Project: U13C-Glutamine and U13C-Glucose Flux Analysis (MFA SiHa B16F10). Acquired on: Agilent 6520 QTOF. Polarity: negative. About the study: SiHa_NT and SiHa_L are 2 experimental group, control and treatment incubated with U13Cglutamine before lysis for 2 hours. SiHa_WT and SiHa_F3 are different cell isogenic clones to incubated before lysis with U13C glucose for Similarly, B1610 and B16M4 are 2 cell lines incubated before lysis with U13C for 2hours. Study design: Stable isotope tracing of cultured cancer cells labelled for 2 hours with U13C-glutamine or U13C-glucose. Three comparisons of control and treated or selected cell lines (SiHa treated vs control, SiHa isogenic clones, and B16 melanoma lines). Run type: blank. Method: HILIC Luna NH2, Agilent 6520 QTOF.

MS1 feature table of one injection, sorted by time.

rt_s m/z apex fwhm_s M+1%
1075 581.366 1.1e3 105 -
1075 304.173 9.7e2 8 -
1076 271.101 1.4e3 5 -
1076 463.285 9.0e2 7 -
1076 288.910 8.9e2 10 -
1076 432.831 8.3e2 27 -
1078 214.913 1.4e3 12 -
1078 261.126 1.3e3 35 -
1078 192.072 1.3e3 9 -
1078 310.986 1.3e3 28 -
1078 138.934 8.2e2 6 -
1079 177.036 1.2e3 6 -
1079 416.874 7.8e2 12 -
1079 347.210 7.6e2 21 -
1080 318.151 1.0e3 19 -
1080 134.969 9.1e2 10 -
1081 211.079 1.1e3 49 -
1081 406.250 1.1e3 7 -
1081 372.865 1.0e3 10 -
1081 235.181 1.0e3 60 -
1081 307.081 9.1e2 20 -
1081 450.290 8.6e2 16 -
1082 506.815 7.7e2 56 -
1083 288.915 1.4e3 7 -
1083 138.936 1.3e3 13 -
1083 132.936 9.8e2 17 -
1084 173.077 1.3e3 112 -
1084 214.916 1.0e3 7 -
1084 318.147 9.3e2 11 -
1084 493.316 9.1e2 45 -
1084 495.291 7.5e2 15 -
1086 434.295 1.3e3 9 -
1086 134.971 1.3e3 31 -
1086 193.041 1.2e3 11 -
1086 361.190 1.0e3 32 -
1086 476.310 7.7e2 11 -
1087 233.047 1.3e3 23 -
1087 304.170 1.1e3 86 -
1087 294.990 1.1e3 22 -
1087 347.212 9.9e2 48 -
1087 277.124 8.0e2 25 -
1088 193.034 1.7e3 12 -
1089 137.937 1.3e3 28 -
1089 194.031 1.1e3 24 -
1089 235.183 9.9e2 4 -
1090 176.973 1.4e3 13 -
1090 463.276 9.9e2 32 -
1090 418.251 8.8e2 91 -
1090 254.901 8.2e2 13 -
1091 275.884 1.2e3 8 -
1091 255.230 1.1e3 19 -
1091 197.029 7.4e2 12 -
1092 435.278 1.2e3 31 -
1092 111.010 8.4e2 17 -
1092 519.330 8.1e2 41 -
1092 132.937 7.9e2 15 -
1093 198.956 9.3e2 16 -
1093 363.204 7.8e2 16 -
1093 334.143 7.8e2 37 -
1094 192.069 1.8e3 198 -
1094 196.034 1.4e3 39 -
1094 958.970 7.9e2 45 -
1094 656.796 7.8e2 26 -
1095 271.100 1.3e3 16 -
1095 372.863 1.1e3 9 -
1095 192.023 9.2e2 25 -
1095 254.898 8.3e2 8 -
1095 445.291 7.7e2 5 -
1096 235.180 1.2e3 18 -
1097 353.859 1.3e3 22 -
1097 577.820 9.6e2 35 -
1098 141.018 8.3e2 12 -
1099 264.006 1.2e3 20 -
1099 372.969 1.1e3 16 -
1099 271.096 1.1e3 23 -
1099 120.038 9.7e2 86 -
1100 580.813 9.5e2 37 -
1100 434.972 8.8e2 23 -
1101 173.077 1.3e3 20 -
1101 196.032 1.0e3 20 -
1102 152.930 9.6e2 60 -
1102 138.939 8.1e2 9 -
1103 233.046 1.3e3 22 -
1103 441.877 8.0e2 7 -
1103 553.813 7.9e2 8 -
1104 235.111 1.1e3 155 -
1104 285.100 1.0e3 6 -
1104 361.186 9.6e2 9 -
1105 177.036 1.4e3 31 -
1105 448.270 1.2e3 66 -
1105 277.124 7.6e2 13 -
1106 186.976 1.4e3 10 -
1106 168.962 7.6e2 21 -
1107 459.307 1.6e3 179 -
1107 261.128 9.5e2 15 -
1107 143.107 7.8e2 49 -
1107 407.269 7.7e2 16 -
1108 451.294 9.0e2 20 -
1109 351.857 1.7e3 7 -
1109 254.903 9.8e2 14 -
1110 270.935 7.7e2 13 -
1111 275.106 1.5e3 124 -
1111 435.278 1.2e3 37 -
1111 450.292 1.0e3 32 -
1111 434.968 8.7e2 8 -
1112 155.060 1.1e3 113 -
1112 310.982 8.2e2 14 -
1113 138.936 9.9e2 28 -
1113 318.150 9.8e2 31 -
1114 434.293 1.3e3 45 -
1114 307.078 1.1e3 57 -
1114 271.096 1.0e3 15 -
1114 198.956 7.9e2 7 -
1115 609.351 8.3e2 21 -
1115 312.985 7.8e2 10 -
1116 413.862 1.6e3 7 -
1116 457.292 9.5e2 48 -
1116 211.079 8.2e2 37 -
1116 596.791 7.7e2 6 -
1116 451.284 7.6e2 14 -
1117 255.233 1.2e3 83 -
1117 196.990 1.0e3 11 -
1117 254.900 8.6e2 13 -
1117 478.839 8.1e2 30 -
1117 491.803 7.4e2 27 -
1117 490.304 7.4e2 18 -
1118 285.097 1.4e3 35 -
1118 137.936 1.2e3 65 -
1118 176.978 1.2e3 19 -
1118 432.830 8.4e2 8 -
1118 261.124 7.7e2 20 -
1119 406.247 1.1e3 111 -
1119 1041.040 1.0e3 108 -
1119 581.361 9.8e2 8 -
1119 134.969 9.6e2 9 -
1119 595.774 9.1e2 5 -
1120 390.250 1.5e3 6 -
1120 311.898 1.3e3 10 -
1120 364.889 1.1e3 63 -
1121 271.098 1.1e3 12 -
1121 318.147 9.2e2 56 -
1121 198.952 8.6e2 11 -
1121 691.974 8.4e2 54 -
1121 308.079 8.3e2 29 -
1121 492.801 7.5e2 24 -
1122 260.918 8.3e2 30 -
1122 614.785 7.9e2 19 -
1124 580.816 1.0e3 31 -
1124 474.291 7.6e2 31 -
1124 462.286 7.4e2 17 -
1125 235.109 1.1e3 32 -
1126 307.077 1.4e3 12 -
1126 253.022 1.3e3 50 -
1126 376.857 9.7e2 54 -
1127 132.936 7.7e2 44 -
1128 177.036 1.2e3 7 -
1128 612.782 1.1e3 11 -
1128 253.018 1.0e3 9 -
1128 437.969 7.7e2 43 -
1129 416.872 1.5e3 72 -
1129 134.972 1.4e3 45 -
1129 275.105 1.3e3 26 -
1129 361.190 1.1e3 29 -
1129 463.280 9.3e2 20 -
1129 450.287 9.0e2 5 -
1130 514.946 1.5e3 54 -
1130 595.779 1.0e3 6 -
1130 554.814 8.2e2 30 -
1131 434.971 8.8e2 4 -
1131 120.035 8.7e2 9 -
1132 152.930 1.1e3 40 -
1132 196.032 7.7e2 13 -
1133 458.829 1.7e3 55 -
1133 275.878 1.3e3 12 -
1133 550.767 7.7e2 42 -
1133 438.969 7.6e2 13 -
1134 419.013 8.9e2 13 -
1135 595.787 1.1e3 15 -
1135 445.281 7.7e2 13 -
1135 391.246 7.4e2 32 -
1136 493.317 1.0e3 87 -
1136 434.967 9.2e2 10 -
1136 418.249 9.0e2 17 -
1136 310.985 8.5e2 10 -
1137 271.100 9.9e2 14 -
1137 450.293 8.9e2 18 -
1138 419.006 1.2e3 15 -
1138 356.994 1.2e3 70 -
1138 406.246 1.0e3 22 -
1138 358.879 9.5e2 48 -
1138 519.329 8.5e2 39 53
1139 311.901 1.5e3 81 -
1139 432.834 1.0e3 33 -
1140 120.035 8.6e2 9 -
1140 178.897 7.8e2 11 -
1141 196.993 1.0e3 11 -
1141 270.935 8.1e2 16 -
1141 997.015 7.8e2 52 -
1142 351.863 1.5e3 10 -
1142 278.152 7.5e2 14 -
